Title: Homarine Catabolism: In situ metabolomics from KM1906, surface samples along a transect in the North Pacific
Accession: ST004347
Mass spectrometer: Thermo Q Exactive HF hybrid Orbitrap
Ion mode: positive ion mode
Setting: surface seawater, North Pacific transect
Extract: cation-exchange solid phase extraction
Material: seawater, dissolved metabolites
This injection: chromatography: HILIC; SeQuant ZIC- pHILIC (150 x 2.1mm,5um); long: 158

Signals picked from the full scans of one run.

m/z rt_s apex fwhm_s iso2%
445.165 507 2.6e4 33 -
198.128 507 2.3e4 40 -
139.075 507 2.0e4 13 -
115.076 507 1.9e4 7 -
198.185 507 1.9e4 25 -
218.211 507 1.7e4 7 -
113.033 508 3.4e4 13 -
122.097 508 3.2e4 63 -
186.185 508 2.1e4 23 -
179.064 508 1.9e4 39 -
154.061 508 1.9e4 22 -
342.107 508 1.7e4 9 -
268.154 508 1.7e4 9 -
207.018 509 4.8e4 88 -
167.054 509 3.5e4 29 -
212.212 509 3.5e4 95 -
105.068 509 2.1e4 38 -
332.185 509 2.1e4 53 -
141.113 510 8.7e4 44 -
196.080 510 2.5e4 35 -
95.019 510 2.4e4 132 -
230.916 510 2.3e4 47 -
176.039 510 2.2e4 19 -
213.094 510 2.1e4 32 -
248.164 510 1.8e4 35 -
170.154 510 1.7e4 12 -
144.077 510 1.6e4 16 -
178.039 511 5.6e4 21 -
82.066 511 2.1e4 50 -
289.248 511 2.0e4 8 -
174.039 512 5.1e4 21 -
117.139 512 2.6e4 98 -
199.054 512 2.4e4 63 -
141.038 513 8.4e4 20 -
120.066 513 8.1e4 16 -
166.061 513 3.6e4 21 -
256.059 513 2.1e4 16 -
249.185 513 1.7e4 5 -
185.076 514 3.5e4 20 -
227.265 514 3.0e4 38 -
258.131 514 2.9e4 18 -
73.085 514 2.6e4 58 -
237.146 514 2.3e4 7 -
395.920 514 2.1e4 28 -
126.053 514 1.7e4 7 -
122.031 515 8.2e4 17 -
322.910 515 3.4e4 38 -
162.050 515 2.7e4 14 -
105.070 515 1.8e4 22 -
115.076 515 1.8e4 5 -
124.100 516 1.1e5 4 -
79.125 516 3.7e4 18 -
202.180 516 2.8e4 52 -
99.092 516 2.0e4 13 -
162.984 516 2.0e4 34 -
120.091 516 1.9e4 5 -
123.036 517 3.5e4 17 -
268.060 517 3.3e4 43 -
134.071 517 3.3e4 26 -
179.085 517 3.2e4 19 -
84.058 517 2.7e4 78 -
209.013 517 2.1e4 26 -
169.061 517 1.9e4 9 -
473.897 517 1.7e4 23 -
125.130 518 1.0e5 17 -
170.100 518 5.9e4 17 -
195.088 518 3.3e4 67 -
204.114 518 2.5e4 18 -
279.903 518 2.5e4 20 -
206.056 518 1.9e4 6 -
193.134 518 1.8e4 28 -
211.108 518 1.7e4 19 -
198.113 518 1.7e4 8 -
396.916 518 8.5e4 42 -
179.045 518 5.6e4 18 -
231.040 518 4.4e4 14 -
222.133 518 2.7e4 32 -
256.059 518 2.4e4 16 -
217.118 518 2.4e4 26 -
143.107 518 2.4e4 25 -
222.950 518 2.1e4 6 -
257.055 518 1.8e4 21 -
278.211 518 1.7e4 6 -
98.097 519 8.7e4 34 -
147.047 519 6.2e4 18 -
115.050 519 5.4e4 18 -
173.092 519 4.2e4 14 -
183.160 519 3.0e4 49 -
97.065 519 2.2e4 85 -
185.117 519 2.2e4 8 -
479.864 519 1.7e4 6 -
680.481 519 1.7e4 10 -
133.105 519 1.7e4 15 -
189.123 520 3.0e4 26 -
456.883 520 2.0e4 27 -
475.893 520 1.9e4 17 -
248.164 520 1.8e4 17 -
144.066 521 3.3e4 23 -
352.909 521 2.7e4 24 -
129.102 521 2.7e4 63 -
151.097 521 1.8e4 20 -
140.082 521 1.8e4 36 -
243.055 521 1.7e4 10 -
194.102 522 4.2e4 20 -
78.956 522 2.2e4 18 -
246.099 522 1.6e4 14 -
113.035 523 5.7e4 4 -
144.927 523 3.6e4 35 -
167.090 524 1.9e4 13 -
201.074 524 1.7e4 19 -
338.870 525 2.9e4 24 -
402.884 525 2.2e4 25 -
122.071 525 2.2e4 71 -
180.984 526 9.3e4 15 -
168.946 526 2.5e4 32 -
166.975 526 2.1e4 21 -
142.004 526 2.0e4 19 -
430.024 526 1.6e4 11 -
300.885 527 3.3e4 38 -
212.033 527 3.1e4 38 -
556.842 527 2.5e4 27 -
200.968 527 2.3e4 71 -
84.081 528 5.9e4 17 -
229.082 528 3.4e4 19 -
487.145 528 1.9e4 6 -
115.076 528 1.6e4 9 -
200.071 529 1.0e5 19 -
356.880 529 6.4e4 35 -
206.045 529 4.5e4 25 -
118.050 529 3.1e4 20 -
131.090 529 2.9e4 18 -
397.916 529 2.5e4 21 -
126.053 529 2.4e4 12 -
266.100 529 2.3e4 21 -
71.050 529 2.2e4 45 -
234.918 529 1.8e4 13 -
395.053 529 1.8e4 13 -
136.062 529 1.7e4 7 -
390.964 529 1.7e4 7 -
161.983 529 1.6e4 12 -
100.040 530 6.3e4 18 -
107.967 530 2.9e4 39 -
416.847 530 2.9e4 36 -
240.918 530 2.7e4 34 -
140.107 530 2.3e4 32 -
170.045 530 1.9e4 13 -
288.290 530 1.8e4 12 -
154.086 530 1.8e4 55 -
174.076 530 1.7e4 9 -
140.035 530 9.1e4 6 -
198.124 530 5.3e4 14 -
164.071 530 3.3e4 19 -
396.395 530 1.9e4 10 -
228.123 530 1.7e4 5 -
243.134 530 1.6e4 10 -
170.154 530 1.6e4 5 -
135.016 531 2.6e4 11 -
99.092 531 1.8e4 16 -
133.061 531 1.7e4 10 -
183.965 532 1.1e5 19 -
195.000 532 5.7e4 17 -
224.992 532 1.7e4 5 -
202.180 533 1.7e4 16 -
84.045 533 1.7e4 20 -
230.045 533 1.6e4 10 -
138.055 534 7.5e4 21 -
256.118 534 2.2e4 19 -
140.143 534 1.6e4 17 -
128.071 534 1.6e4 23 -
218.936 535 7.0e4 39 -
168.065 535 3.6e4 32 -
151.112 535 2.0e4 29 -
225.087 535 1.6e4 8 -
136.022 536 9.0e4 41 -
224.128 536 7.9e4 18 -
228.159 536 2.3e4 15 -
157.086 536 2.3e4 23 -
186.185 536 1.8e4 34 -
186.112 536 1.6e4 15 -
82.945 537 9.4e4 4 -
261.144 537 2.7e4 41 -
276.895 537 2.5e4 9 -
148.039 537 2.5e4 53 -
255.021 537 2.4e4 14 -
336.862 537 2.1e4 6 -
140.959 538 5.7e4 18 -
144.102 538 4.6e4 42 -
105.034 538 2.6e4 44 -
230.065 538 2.4e4 53 -
206.056 538 2.1e4 19 -
130.123 538 2.1e4 9 -
183.102 538 1.9e4 33 -
314.147 538 1.7e4 21 -
110.084 538 1.6e4 14 -
156.079 539 4.3e4 8 -
191.045 539 3.9e4 16 -
236.113 539 3.7e4 74 -
218.045 539 2.4e4 29 -
147.080 539 2.1e4 5 -
227.262 539 2.0e4 10 -
